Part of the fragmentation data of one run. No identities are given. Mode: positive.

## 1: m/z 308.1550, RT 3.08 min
- 308.1533: 86
- 289.1400: 77
- 259.0735: 46
- 256.0851: 46
- 255.0802: 48
- 248.0797: 45
- 247.1647: 44
- 245.0964: 60
- 237.0779: 54
- 227.1542: 45
- 203.0881: 45
- 191.0049: 62
- 175.1012: 55
- 167.0666: 100
- 155.9646: 48
- 153.0068: 55
- 119.0903: 45
- 83.0490: 44

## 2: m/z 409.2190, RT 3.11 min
- 409.2192: 100
- 407.2080: 17
- 407.1668: 10
- 392.2045: 10
- 391.2064: 19
- 389.1893: 11
- 263.0796: 17
- 245.0696: 11
- 227.0599: 14
- 225.1479: 15
- 223.0886: 10
- 215.0891: 11
- 205.1252: 14
- 202.1131: 10
- 168.0748: 10
- 167.0661: 12
- 166.0303: 10
- 119.0860: 10

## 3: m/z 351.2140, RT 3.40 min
- 351.2137: 100
- 349.2018: 14
- 333.2015: 18
- 333.1381: 6
- 293.1742: 21
- 251.1217: 11
- 235.0937: 14
- 227.0965: 7
- 223.1568: 6
- 223.1300: 6
- 217.1352: 7
- 203.1078: 6
- 200.0768: 6
- 199.0977: 6
- 193.0492: 6
- 177.0912: 8
- 145.0521: 6
- 107.0838: 6

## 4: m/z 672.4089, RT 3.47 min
- 343.1024: 4
- 325.0921: 9
- 313.0965: 7
- 298.1237: 4
- 295.0823: 8
- 285.1167: 5
- 199.0609: 7
- 182.0539: 15
- 181.0501: 100
- 169.0506: 13
- 163.0767: 5
- 155.0702: 5
- 151.0748: 8
- 151.0387: 45
- 137.0605: 6

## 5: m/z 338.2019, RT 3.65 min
- 338.2029: 46
- 260.1334: 46
- 233.0671: 47
- 187.1493: 49
- 167.0788: 50
- 153.0954: 49
- 145.0289: 47
- 137.0654: 81
- 135.0825: 49
- 133.1062: 49
- 131.0818: 100
- 127.0379: 44
- 123.0873: 46
- 115.0567: 49
- 101.0717: 47
- 101.0576: 46
- 98.0612: 47
- 81.0710: 46

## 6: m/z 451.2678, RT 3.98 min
- 451.2669: 100
- 449.2496: 35
- 433.2530: 14
- 393.2247: 29
- 377.1982: 15
- 350.1952: 9
- 337.1920: 7
- 336.1847: 14
- 335.1836: 32
- 279.1551: 12
- 279.1152: 8
- 267.1536: 7
- 257.1063: 7
- 251.1266: 9
- 221.1093: 11
- 183.1177: 6
- 171.1022: 7
- 161.0965: 16

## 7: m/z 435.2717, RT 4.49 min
- 435.2709: 100
- 433.2555: 11
- 418.2654: 5
- 417.2700: 4
- 333.2000: 4
- 321.0196: 5
- 240.1520: 4
- 231.1204: 4
- 227.1277: 7
- 201.0697: 4
- 179.0602: 4
- 176.0167: 4
- 175.1231: 4
- 165.0950: 6
- 139.0788: 4
- 126.0992: 4
- 125.0975: 4
- 109.1013: 5

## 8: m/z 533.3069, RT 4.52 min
- 533.3058: 100
- 531.2968: 13
- 531.2543: 11
- 515.2465: 12
- 477.2798: 21
- 419.2482: 13
- 393.2173: 12
- 335.1833: 17
- 334.1703: 13
- 309.1674: 11
- 263.1648: 19
- 249.1605: 13
- 239.0688: 13
- 207.1016: 19
- 205.1167: 11
- 145.1029: 10
- 127.1121: 12
- 109.0723: 11

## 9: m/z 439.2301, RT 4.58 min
- 439.2312: 100
- 437.2837: 35
- 436.2769: 15
- 383.2075: 9
- 290.2090: 9
- 267.1221: 13
- 245.1424: 15
- 235.1378: 12
- 221.1507: 12
- 215.1453: 10
- 211.0936: 33
- 192.0881: 12
- 158.1008: 10
- 156.0150: 11
- 147.1133: 14
- 137.0602: 10
- 109.1030: 16
- 95.0492: 14

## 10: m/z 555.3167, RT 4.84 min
- 555.3130: 100
- 553.3364: 16
- 499.2430: 12
- 396.2030: 11
- 395.2046: 29
- 381.2231: 33
- 368.2140: 18
- 359.2231: 15
- 245.1414: 12
- 211.0930: 22
- 184.0698: 12
- 153.0900: 14
- 137.0964: 19
- 109.0984: 14
- 109.0642: 12
- 107.0851: 14
- 97.0622: 14
- 93.0717: 15

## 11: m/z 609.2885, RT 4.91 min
- 609.2842: 100
- 607.3546: 12
- 607.2691: 11
- 436.2728: 10
- 435.2018: 26
- 423.1936: 21
- 421.1789: 24
- 379.2000: 11
- 281.1483: 14
- 265.1386: 13
- 227.1270: 19
- 211.0921: 18
- 209.0776: 16
- 177.0515: 11
- 165.1284: 13
- 165.0915: 12
- 125.0967: 16
- 110.0687: 13

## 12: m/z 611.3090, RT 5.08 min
- 611.3031: 100
- 609.3605: 11
- 609.3002: 21
- 609.2162: 10
- 608.4289: 10
- 481.2754: 12
- 439.2267: 11
- 437.2145: 26
- 423.1991: 34
- 365.1938: 11
- 355.2028: 10
- 267.1144: 14
- 227.1279: 22
- 213.1130: 15
- 212.0993: 11
- 211.0935: 33
- 125.0950: 18
- 111.0802: 16

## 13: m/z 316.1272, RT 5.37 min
- 150.0627: 9
- 149.0589: 100
- 106.0367: 18
- 105.0339: 88

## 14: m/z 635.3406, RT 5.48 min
- 635.3397: 100
- 633.3654: 12
- 475.2304: 12
- 447.2332: 12
- 425.2269: 5
- 409.2183: 15
- 371.2433: 6
- 250.1113: 5
- 249.1105: 28
- 228.1327: 9
- 227.1278: 13
- 209.1153: 5
- 189.1124: 7
- 181.1235: 5
- 171.1016: 7
- 143.1049: 5
- 125.0950: 6
- 111.0810: 5

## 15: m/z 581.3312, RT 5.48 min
- 581.3290: 100
- 579.3470: 23
- 579.3086: 14
- 421.2161: 24
- 410.2288: 12
- 409.2203: 24
- 393.2218: 25
- 387.2393: 12
- 337.2014: 15
- 245.1216: 13
- 241.1933: 10
- 211.0920: 14
- 207.1365: 10
- 195.0933: 10
- 193.1207: 14
- 157.1059: 14
- 151.1136: 12
- 97.1006: 11

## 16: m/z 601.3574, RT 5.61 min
- 583.3438: 24
- 441.2321: 14
- 415.2312: 28
- 413.2520: 19
- 398.2265: 11
- 397.2190: 45
- 320.2245: 12
- 245.1412: 21
- 228.1293: 11
- 227.1269: 100
- 213.1252: 18
- 209.1118: 13
- 189.1115: 39
- 171.1032: 34
- 143.1081: 12
- 125.0958: 28
- 109.0660: 15
- 93.0690: 17

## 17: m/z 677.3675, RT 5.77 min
- 677.3747: 100
- 675.4122: 24
- 675.3630: 21
- 515.3157: 21
- 482.2901: 15
- 397.2195: 15
- 379.2255: 15
- 233.1444: 15
- 229.1601: 14
- 227.1287: 22
- 223.1330: 28
- 209.1145: 15
- 197.1292: 19
- 184.0721: 23
- 184.0428: 17
- 153.1281: 16
- 147.1167: 18
- 95.0840: 16

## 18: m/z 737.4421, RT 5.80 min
- 737.4424: 100
- 735.4134: 33
- 734.4131: 17
- 577.3451: 13
- 548.3340: 12
- 351.2120: 17
- 350.2075: 11
- 343.1784: 11
- 326.1562: 13
- 247.1424: 16
- 233.1274: 13
- 229.1432: 11
- 227.1281: 22
- 203.1248: 13
- 179.1049: 14
- 110.1040: 21
- 105.0697: 13
- 92.0564: 12

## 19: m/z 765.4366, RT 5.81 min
- 765.4412: 100
- 763.4261: 25
- 762.4155: 10
- 611.3266: 8
- 579.3502: 9
- 578.3406: 8
- 577.3342: 23
- 438.2156: 11
- 437.2134: 18
- 421.2183: 13
- 415.2344: 10
- 397.2193: 9
- 351.2148: 10
- 228.1308: 8
- 227.1270: 13
- 171.1186: 10
- 125.0958: 14
- 111.0829: 10

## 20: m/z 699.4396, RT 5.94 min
- 699.4417: 100
- 697.4199: 19
- 696.4127: 6
- 401.2360: 6
- 327.2576: 6
- 304.2044: 6
- 229.1601: 6
- 227.1279: 6
- 224.1454: 5
- 207.1070: 5
- 189.1161: 7
- 184.0734: 5
- 171.1033: 6
- 165.0935: 5
- 161.0615: 5
- 159.1204: 7
- 151.0741: 7
- 137.0988: 7

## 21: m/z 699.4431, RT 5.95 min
- 699.4404: 100
- 697.4201: 13
- 697.3453: 6
- 696.4153: 9
- 536.3508: 5
- 493.3017: 5
- 467.1866: 5
- 415.2289: 7
- 267.1715: 6
- 227.1255: 7
- 223.1298: 6
- 181.1206: 7
- 153.0893: 7
- 139.1126: 5
- 137.1316: 5
- 123.1137: 5
- 97.0946: 5
- 83.0499: 5

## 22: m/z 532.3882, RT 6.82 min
- 532.3886: 100
- 437.2296: 4
- 378.2220: 5
- 373.1963: 4
- 310.7346: 4
- 269.1385: 4
- 247.1302: 5
- 235.1288: 5
- 228.1287: 4
- 227.0651: 4
- 185.1375: 5
- 181.1529: 5
- 173.1330: 6
- 159.1144: 4
- 149.1370: 4
- 147.1230: 5
- 107.0889: 5
- 95.0789: 5

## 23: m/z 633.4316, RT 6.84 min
- 633.4346: 100
- 631.4167: 21
- 505.3449: 9
- 457.3394: 9
- 456.7218: 8
- 417.6536: 9
- 356.2204: 7
- 341.2159: 8
- 317.1691: 13
- 251.9306: 7
- 217.1416: 12
- 151.1477: 7
- 151.0742: 12
- 147.1181: 10
- 129.0910: 8
- 121.1011: 8
- 119.0664: 7
- 107.0889: 7

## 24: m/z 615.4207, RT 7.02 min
- 615.4231: 100
- 562.4083: 7
- 446.3666: 7
- 425.3559: 7
- 396.3658: 8
- 395.3613: 8
- 346.2776: 7
- 329.2349: 7
- 326.2570: 7
- 317.1707: 9
- 283.1146: 8
- 257.1568: 8
- 225.1425: 7
- 179.1037: 7
- 176.1170: 7
- 135.1158: 7
- 131.0919: 7
- 96.9717: 6

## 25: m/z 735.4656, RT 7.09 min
- 735.4602: 100
- 733.4603: 39
- 732.4402: 19
- 732.3983: 11
- 719.4345: 11
- 717.4459: 27
- 547.3609: 20
- 483.3183: 10
- 439.2277: 11
- 438.2167: 14
- 436.2470: 12
- 411.3034: 10
- 283.1715: 10
- 227.1306: 30
- 211.0961: 13
- 195.0945: 10
- 184.0740: 18
- 123.0800: 12

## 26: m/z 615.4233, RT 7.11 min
- 615.4202: 100
- 613.4073: 7
- 482.2683: 5
- 451.3411: 6
- 397.3895: 5
- 395.3001: 6
- 362.2176: 5
- 333.1673: 5
- 317.1794: 12
- 311.1437: 6
- 303.1911: 5
- 213.1296: 7
- 195.1443: 5
- 184.0618: 5
- 173.1362: 5
- 125.1327: 6
- 107.0888: 5
- 83.0463: 5

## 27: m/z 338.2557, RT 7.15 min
- 336.2549: 24
- 225.1322: 19
- 224.1284: 100
- 195.0882: 17
- 152.1076: 8

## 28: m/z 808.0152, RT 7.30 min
- 805.5598: 14
- 805.5029: 16
- 525.2928: 7
- 481.2569: 8
- 475.2876: 7
- 462.2751: 8
- 437.2311: 8
- 359.2597: 7
- 313.2987: 12
- 312.2966: 11
- 311.2953: 100
- 283.1700: 8
- 280.1803: 8
- 262.1382: 9
- 261.1288: 8
- 185.0736: 7
- 184.0722: 29
- 133.0853: 9

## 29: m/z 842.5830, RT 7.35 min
- 842.5741: 13
- 839.5608: 16
- 811.0098: 13
- 745.2715: 10
- 489.3098: 10
- 457.3273: 10
- 311.2897: 23
- 295.2298: 13
- 284.2685: 27
- 283.2639: 100
- 281.1646: 12
- 227.1302: 19
- 221.2279: 11
- 199.1048: 10
- 192.1132: 11
- 184.0694: 12
- 181.1371: 10
- 169.1151: 11

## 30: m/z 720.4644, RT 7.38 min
- 720.4709: 17
- 718.4669: 17
- 717.4879: 13
- 717.4502: 12
- 523.3561: 9
- 465.2822: 9
- 419.2204: 10
- 416.2273: 9
- 377.2353: 11
- 335.1808: 10
- 312.2979: 18
- 311.2940: 100
- 249.1138: 9
- 223.0991: 11
- 177.1151: 10
- 133.0846: 11
- 109.1010: 19
- 99.0835: 10

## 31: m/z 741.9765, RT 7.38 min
- 739.4613: 9
- 738.4943: 9
- 635.3903: 8
- 585.3790: 9
- 571.3735: 9
- 537.3770: 9
- 503.3060: 9
- 415.2474: 11
- 325.2224: 10
- 317.2134: 9
- 313.3040: 14
- 312.2975: 19
- 311.2953: 100
- 263.1669: 8
- 227.1292: 10
- 189.0887: 8
- 155.0707: 10
- 141.0965: 11

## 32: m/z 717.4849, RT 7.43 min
- 531.3950: 4
- 312.2964: 5
- 311.2943: 14
- 285.2679: 7
- 284.2662: 26
- 283.2627: 100
- 133.0869: 6
- 89.0571: 6

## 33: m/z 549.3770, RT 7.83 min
- 549.3753: 100
- 547.3510: 11
- 372.3396: 9
- 312.3064: 10
- 311.2936: 14
- 305.2066: 9
- 253.1273: 8
- 249.1460: 8
- 235.0977: 15
- 227.1256: 11
- 224.0985: 9
- 209.0488: 8
- 195.2227: 10
- 155.1453: 9
- 153.1278: 10
- 135.0797: 9
- 99.0429: 8
- 97.0730: 10

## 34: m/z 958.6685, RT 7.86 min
- 958.6693: 7
- 955.5611: 5
- 942.6508: 4
- 824.5770: 5
- 599.2252: 4
- 475.3451: 5
- 433.2609: 5
- 376.2070: 4
- 312.2990: 21
- 311.2950: 100
- 221.1743: 5
- 199.0954: 5
- 183.1079: 4
- 133.0846: 9
- 129.0571: 4
- 99.0431: 4

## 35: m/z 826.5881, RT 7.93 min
- 824.5599: 18
- 823.5092: 9
- 527.2862: 8
- 445.3121: 10
- 401.2263: 10
- 397.2433: 8
- 366.1950: 8
- 312.2953: 29
- 311.2947: 100
- 301.1805: 14
- 293.2567: 11
- 259.0385: 9
- 242.1593: 8
- 133.0857: 12
- 127.0605: 9
- 123.1206: 12
- 111.0823: 9
- 109.1007: 8

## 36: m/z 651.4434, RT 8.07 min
- 651.4426: 100
- 649.4324: 20
- 505.3436: 8
- 491.3303: 6
- 477.3540: 7
- 464.3501: 4
- 463.3398: 4
- 441.3614: 5
- 395.2027: 14
- 338.1648: 5
- 311.2958: 8
- 246.1499: 4
- 219.1351: 4
- 211.0937: 6
- 197.0798: 11
- 189.1116: 8
- 175.0971: 6
- 169.0821: 4

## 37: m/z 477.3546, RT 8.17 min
- 477.3556: 100
- 461.3407: 8
- 419.2105: 5
- 403.3275: 5
- 365.1830: 5
- 285.2101: 5
- 190.1228: 5
- 187.1061: 5
- 177.0861: 6
- 174.9829: 6
- 171.0225: 6
- 160.0879: 6
- 156.0719: 6
- 153.0576: 5
- 152.0798: 5
- 145.1016: 5
- 141.0872: 5
- 97.0991: 5

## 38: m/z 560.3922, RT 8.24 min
- 560.3911: 100
- 501.3710: 21
- 500.3716: 11
- 449.2694: 8
- 448.2650: 19
- 388.2496: 17
- 381.2095: 8
- 305.1724: 15
- 239.1232: 8
- 238.1315: 11
- 236.1260: 18
- 227.1308: 8
- 216.0970: 15
- 209.1207: 14
- 191.0998: 10
- 183.1038: 9
- 165.1587: 8
- 135.1069: 8

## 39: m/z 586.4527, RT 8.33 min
- 583.4091: 42
- 333.1693: 87
- 331.1531: 37
- 295.1913: 38
- 294.1834: 35
- 293.1766: 100
- 275.1625: 85
- 257.1499: 35
- 229.1072: 51
- 195.1394: 46
- 195.1079: 80
- 183.1060: 48
- 176.1203: 42
- 167.1078: 64
- 161.1001: 46
- 153.0908: 35
- 149.0960: 64
- 139.0751: 56

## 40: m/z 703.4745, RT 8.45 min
- 703.4746: 100
- 701.4940: 31
- 667.4694: 10
- 543.3735: 9
- 533.3752: 9
- 512.4129: 9
- 498.3888: 11
- 497.3804: 11
- 447.2346: 14
- 429.2375: 12
- 411.2273: 9
- 403.2489: 10
- 361.2302: 15
- 331.1860: 8
- 283.1949: 9
- 249.1103: 39
- 227.1249: 25
- 169.1183: 8

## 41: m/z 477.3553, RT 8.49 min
- 477.3539: 100
- 475.3809: 7
- 419.3603: 8
- 349.1928: 6
- 224.0768: 5
- 181.1554: 6
- 177.1599: 7
- 149.0980: 7
- 123.0783: 6
- 111.0779: 7
- 81.0727: 6

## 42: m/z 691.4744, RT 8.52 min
- 691.4743: 100
- 689.4733: 23
- 688.4869: 9
- 610.4628: 6
- 506.3604: 8
- 505.3534: 14
- 503.3706: 21
- 483.3678: 10
- 435.2381: 7
- 433.2181: 7
- 419.2397: 6
- 409.2595: 7
- 251.0968: 8
- 227.1301: 8
- 209.1100: 17
- 189.1141: 8
- 189.0886: 6
- 183.0636: 6

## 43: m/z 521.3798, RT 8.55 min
- 521.3817: 100
- 519.4084: 20
- 459.2752: 16
- 433.3275: 22
- 417.2635: 16
- 376.3039: 18
- 329.2356: 24
- 294.2841: 16
- 253.1366: 23
- 250.1505: 22
- 193.0444: 16
- 191.1097: 17
- 135.1174: 15
- 130.0795: 17
- 121.0741: 17
- 109.0661: 15
- 95.0867: 25
- 93.0663: 17

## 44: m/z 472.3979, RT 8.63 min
- 469.3867: 24
- 254.0015: 23
- 239.1280: 16
- 216.1137: 26
- 215.1051: 100
- 215.0768: 20
- 191.1036: 20
- 181.0852: 17
- 177.0616: 18
- 165.0460: 16
- 155.0171: 19
- 133.1037: 16
- 133.0623: 17
- 121.1088: 17
- 119.0884: 19
- 109.0970: 19
- 109.0626: 17
- 106.0669: 18

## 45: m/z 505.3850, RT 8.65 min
- 505.3843: 100
- 503.2963: 8
- 489.3092: 4
- 447.2629: 6
- 445.3655: 6
- 335.2711: 5
- 261.1832: 6
- 235.1360: 6
- 221.1134: 6
- 179.0749: 7
- 161.0968: 6
- 153.0640: 6
- 109.1012: 6
- 103.0511: 6
- 95.8746: 6
- 95.0476: 7

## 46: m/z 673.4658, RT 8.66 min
- 673.4675: 100
- 671.5032: 22
- 671.4589: 32
- 498.3356: 14
- 419.2433: 19
- 418.2246: 16
- 417.3219: 12
- 417.2237: 28
- 415.2068: 19
- 387.2114: 14
- 363.2450: 14
- 345.2020: 13
- 317.1729: 26
- 309.2775: 16
- 283.2630: 13
- 227.1273: 17
- 183.1097: 16
- 97.1030: 12

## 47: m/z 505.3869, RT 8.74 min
- 505.3860: 100
- 503.4070: 2
- 503.3044: 4
- 502.2567: 2
- 487.3756: 2
- 459.2859: 1
- 458.2809: 1
- 445.2854: 2
- 249.1318: 2
- 211.1178: 2
- 185.1308: 2
- 141.0918: 3

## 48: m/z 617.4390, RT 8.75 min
- 617.4384: 100
- 615.4271: 11
- 411.3614: 4
- 393.3523: 4
- 361.2332: 4
- 361.1972: 3
- 335.1836: 9
- 334.1716: 12
- 333.1669: 25
- 331.1567: 3
- 305.2070: 4
- 291.1497: 3
- 283.2642: 6
- 261.1529: 3
- 240.1925: 3
- 221.1153: 3
- 203.1112: 3
- 185.1309: 3

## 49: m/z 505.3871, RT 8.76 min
- 505.3878: 100
- 502.4089: 4
- 458.2773: 4
- 457.2769: 6
- 366.3690: 4
- 347.2130: 4
- 243.1210: 5
- 235.1270: 4
- 231.1347: 4
- 165.0748: 4
- 159.0816: 4
- 157.1060: 5
- 137.0946: 4
- 135.1175: 4
- 130.0773: 4
- 121.0676: 4
- 100.0792: 5
- 99.0420: 4

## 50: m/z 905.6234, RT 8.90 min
- 905.6368: 19
- 903.6223: 28
- 903.1298: 9
- 902.6223: 18
- 437.2346: 9
- 393.2120: 9
- 368.4279: 14
- 349.1819: 11
- 312.2971: 20
- 311.2950: 100
- 307.1493: 9
- 284.2671: 32
- 283.2639: 92
- 219.1320: 10
- 177.1115: 12
- 135.1157: 10
- 134.0871: 10
- 133.0859: 9

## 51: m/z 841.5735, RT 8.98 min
- 839.6577: 54
- 839.5561: 22
- 591.3636: 15
- 555.3654: 16
- 531.3524: 13
- 457.2706: 13
- 377.2311: 14
- 311.2939: 93
- 285.2665: 22
- 284.2672: 37
- 283.2644: 100
- 261.1714: 13
- 239.2414: 17
- 227.1329: 15
- 207.1014: 13
- 177.1253: 16
- 89.0594: 17
- 87.0427: 32

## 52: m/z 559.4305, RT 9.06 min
- 559.4295: 19
- 283.2646: 4
- 276.1657: 14
- 275.1611: 100
- 261.1455: 7

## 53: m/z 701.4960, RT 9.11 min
- 701.4965: 100
- 699.4749: 48
- 545.4113: 14
- 459.3828: 11
- 445.2852: 11
- 419.2382: 14
- 418.2277: 39
- 417.2240: 87
- 416.2111: 8
- 415.2141: 19
- 405.2263: 7
- 403.2444: 19
- 389.2283: 11
- 361.2312: 8
- 359.2195: 9
- 249.1123: 7
- 207.1406: 7
- 187.1490: 9

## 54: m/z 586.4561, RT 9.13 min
- 586.4520: 18
- 411.3670: 11
- 329.2047: 16
- 313.2723: 12
- 306.1745: 15
- 305.1715: 100
- 303.1589: 10
- 301.1768: 12
- 277.1403: 19
- 249.1839: 13
- 209.1194: 12
- 177.1336: 9
- 151.1088: 17
- 135.1228: 11
- 133.1025: 11
- 111.0421: 10
- 99.0419: 12
- 96.0875: 9

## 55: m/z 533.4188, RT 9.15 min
- 533.4184: 100
- 531.4048: 4
- 531.3643: 4
- 352.3502: 2
- 303.2335: 2
- 282.2801: 3
- 275.1952: 2
- 261.1881: 4
- 219.1357: 2
- 218.1169: 2
- 211.1472: 2
- 195.0863: 2
- 175.1529: 2
- 153.0482: 2
- 147.1191: 3
- 131.0854: 2
- 123.1184: 3
- 123.0663: 2

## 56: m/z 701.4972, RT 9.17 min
- 701.4975: 100
- 699.4847: 39
- 699.3820: 12
- 645.4515: 14
- 419.2355: 12
- 418.2301: 38
- 417.2274: 70
- 415.2141: 19
- 403.2418: 19
- 401.2312: 13
- 361.2350: 14
- 345.2372: 14
- 317.1746: 17
- 309.2804: 30
- 307.2660: 12
- 193.1219: 11
- 137.1311: 12
- 137.0969: 13

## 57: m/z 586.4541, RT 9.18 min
- 586.4529: 15
- 584.4305: 8
- 331.1963: 9
- 330.2099: 10
- 329.2110: 24
- 306.1778: 16
- 305.1723: 49
- 303.1562: 12
- 302.1797: 30
- 301.1777: 100
- 277.1410: 15
- 249.1110: 8
- 247.1694: 10
- 209.1178: 16
- 167.1070: 21
- 157.0947: 8
- 149.0951: 9
- 123.0439: 9

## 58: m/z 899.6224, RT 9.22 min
- 899.6347: 35
- 899.6216: 97
- 897.6775: 69
- 897.5995: 77
- 844.6202: 29
- 616.4272: 30
- 585.4500: 28
- 329.2155: 25
- 329.1573: 24
- 287.1771: 31
- 283.2640: 54
- 261.1674: 64
- 203.1315: 68
- 123.0380: 26
- 117.0906: 87
- 88.0473: 25
- 87.0447: 100
- 81.0351: 24

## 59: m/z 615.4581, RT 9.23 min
- 615.4569: 48
- 613.4470: 14
- 455.3679: 11
- 412.3641: 26
- 411.3616: 74
- 395.3659: 8
- 359.2189: 10
- 333.2019: 12
- 319.1877: 9
- 318.1772: 36
- 317.1722: 100
- 313.2737: 11
- 235.1297: 13
- 193.0940: 14
- 189.1133: 11
- 157.0933: 8
- 125.0997: 8
- 111.0822: 10

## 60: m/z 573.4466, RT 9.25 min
- 573.4468: 62
- 571.4319: 15
- 459.3377: 8
- 417.3277: 10
- 411.3562: 12
- 317.2101: 8
- 301.1755: 7
- 290.1779: 15
- 289.1771: 77
- 275.1636: 26
- 262.1483: 30
- 261.1444: 100
- 223.1413: 7
- 208.1329: 8
- 195.1409: 7
- 141.1172: 7
- 107.1276: 7
- 90.9798: 7

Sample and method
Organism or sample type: Homo sapiens
MS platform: maXis
Treatment: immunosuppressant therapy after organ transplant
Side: Right
Time: lab visit
Material: face skin swab
Clinical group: transplant recipients, chronic illness
Method: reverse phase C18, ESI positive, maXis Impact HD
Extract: methanol 100%
Title: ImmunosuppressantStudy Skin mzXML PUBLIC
